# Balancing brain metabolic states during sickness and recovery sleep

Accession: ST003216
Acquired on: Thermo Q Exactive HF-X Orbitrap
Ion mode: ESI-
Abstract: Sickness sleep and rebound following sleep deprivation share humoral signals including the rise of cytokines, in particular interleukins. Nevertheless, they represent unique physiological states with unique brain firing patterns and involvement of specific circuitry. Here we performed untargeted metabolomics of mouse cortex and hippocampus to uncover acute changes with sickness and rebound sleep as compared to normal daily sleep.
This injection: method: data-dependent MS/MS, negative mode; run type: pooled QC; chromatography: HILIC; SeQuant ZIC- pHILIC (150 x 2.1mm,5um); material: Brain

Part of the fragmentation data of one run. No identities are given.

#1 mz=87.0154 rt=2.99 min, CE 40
64.6996 100
80.6198 82

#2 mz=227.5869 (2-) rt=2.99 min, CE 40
71.9889 42
74.0245 96
77.8919 44
78.9588 51
82.0293 61
84.7145 51
100.0040 54
111.5186 52
114.0556 57
121.2938 41
128.1145 43
183.1396 100
209.4967 46
209.9764 61
211.9547 52
234.4854 69
250.8201 47

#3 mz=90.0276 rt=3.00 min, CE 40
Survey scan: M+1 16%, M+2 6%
68.0671 1
72.0172 2
74.9909 6
88.0118 2
90.0277 100

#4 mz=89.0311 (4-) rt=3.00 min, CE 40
51.7663 30
60.8988 28
71.0138 100
78.0183 32
87.0088 79
198.6956 30
341.6161 34

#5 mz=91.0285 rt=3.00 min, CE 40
59.9671 6
74.9907 100
91.0290 5

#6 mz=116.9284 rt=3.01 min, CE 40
100.9258 100

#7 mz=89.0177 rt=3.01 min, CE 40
54.0094 33
55.0217 39
71.0136 100
87.0087 84

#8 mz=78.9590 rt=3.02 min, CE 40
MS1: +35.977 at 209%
78.9188 5
78.9590 100

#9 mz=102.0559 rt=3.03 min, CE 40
59.0137 5
73.0294 47
102.0558 100

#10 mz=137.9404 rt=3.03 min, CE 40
108.0215 100
111.9374 62
137.9404 34

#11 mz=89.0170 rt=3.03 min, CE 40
59.9691 35
71.0138 87
87.0086 100

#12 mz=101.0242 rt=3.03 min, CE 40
57.0342 100
101.0243 87

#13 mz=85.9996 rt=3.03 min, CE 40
64.9679 3
78.9499 2
85.9995 100

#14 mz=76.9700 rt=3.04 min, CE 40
59.9672 2
59.9851 4
61.9638 1
76.9699 100

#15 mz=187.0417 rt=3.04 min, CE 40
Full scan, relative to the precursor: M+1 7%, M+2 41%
115.0206 67
125.0971 6
187.0418 100

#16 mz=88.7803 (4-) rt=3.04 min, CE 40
57.3512 21
60.8509 25
68.5459 19
70.4986 24
71.0138 100
77.5876 22
87.0085 33
344.4884 22

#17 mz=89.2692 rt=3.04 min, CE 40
68.1605 39
71.0136 100
73.2364 44
87.0086 90

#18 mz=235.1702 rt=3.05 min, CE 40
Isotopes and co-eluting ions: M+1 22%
61.9882 6
99.9257 8
177.0922 8
190.8488 33
205.1234 8
208.8598 9
220.1223 4
220.1468 100
235.1704 11

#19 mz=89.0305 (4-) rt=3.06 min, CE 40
65.8851 31
71.0136 100
74.0033 28
79.2928 29
87.0089 51
99.2757 36
232.9475 39
243.8497 36
283.3396 32
313.5687 31

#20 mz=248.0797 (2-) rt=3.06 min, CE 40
79.9573 10
94.7434 3
134.0472 13
137.4233 4
176.9950 6
184.0017 80
184.5049 17
191.0096 8
196.0216 3
248.0800 100
289.4388 3
403.2948 3

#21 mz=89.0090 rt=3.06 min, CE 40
51.0364 29
71.0136 100
87.0089 92

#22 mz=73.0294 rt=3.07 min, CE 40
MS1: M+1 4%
71.0136 1
73.0294 100

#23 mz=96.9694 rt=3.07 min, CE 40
78.9590 100
78.9666 19
96.9696 18

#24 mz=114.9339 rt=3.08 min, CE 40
71.0136 2
71.0501 7
97.9312 19
114.9341 100

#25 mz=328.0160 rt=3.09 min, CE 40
99.9256 4
116.9284 100

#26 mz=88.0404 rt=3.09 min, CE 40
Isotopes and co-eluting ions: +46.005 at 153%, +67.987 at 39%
71.0138 43
88.0403 100

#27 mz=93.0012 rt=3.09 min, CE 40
65.0396 25
73.0115 42
74.9906 100
76.9875 61
93.0015 41

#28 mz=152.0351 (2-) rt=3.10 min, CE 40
74.0248 11
78.0953 1
78.9588 2
80.9649 2
90.9231 6
94.8394 2
104.6002 1
105.8423 1
108.9336 4
120.0158 2
122.0372 28
128.0348 4
136.0168 2
137.0197 5
148.3191 2
152.0348 100
211.4680 1
244.2282 2
245.6242 2
271.7310 2

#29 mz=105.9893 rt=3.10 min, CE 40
59.9963 95
64.0192 14
65.0144 15
67.0994 4
78.9589 100
105.9891 12

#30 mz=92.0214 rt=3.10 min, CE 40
59.9671 8
60.9667 8
65.0144 12
74.9907 32
75.9901 100
75.9943 19
92.0213 17

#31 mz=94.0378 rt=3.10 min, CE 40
66.0348 7
76.9699 100
94.0377 75

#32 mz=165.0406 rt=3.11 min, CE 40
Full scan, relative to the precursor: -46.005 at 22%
74.9907 7
79.9573 100
80.9650 9
106.9807 7
121.0294 16
149.0094 96
165.0411 19

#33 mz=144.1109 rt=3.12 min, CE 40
83.0501 11
99.9256 100
100.9256 9
101.0607 8
144.1111 67

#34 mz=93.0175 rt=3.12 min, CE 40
65.0395 34
73.0114 51
74.9907 100
76.9875 54

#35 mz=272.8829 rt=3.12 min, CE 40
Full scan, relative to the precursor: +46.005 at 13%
61.9881 8
116.9284 100
272.8834 28

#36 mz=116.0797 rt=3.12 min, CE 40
99.9257 100

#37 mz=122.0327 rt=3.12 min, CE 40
78.9590 32
94.0298 36
94.0379 48
120.0822 11
122.0334 100

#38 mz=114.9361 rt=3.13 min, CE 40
71.0136 3
71.0502 7
84.9656 1
97.9312 24
114.9341 100

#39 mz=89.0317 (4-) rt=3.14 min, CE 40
51.7835 41
69.3188 46
71.0138 100
85.8967 43
95.1616 41
100.9102 36
105.0205 41
143.1019 41
171.6467 48
236.1049 41
330.1129 43
355.5943 52

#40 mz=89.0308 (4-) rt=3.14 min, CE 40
71.0138 100
87.0087 90
99.6448 34
119.7904 34
124.7045 31
231.6120 34
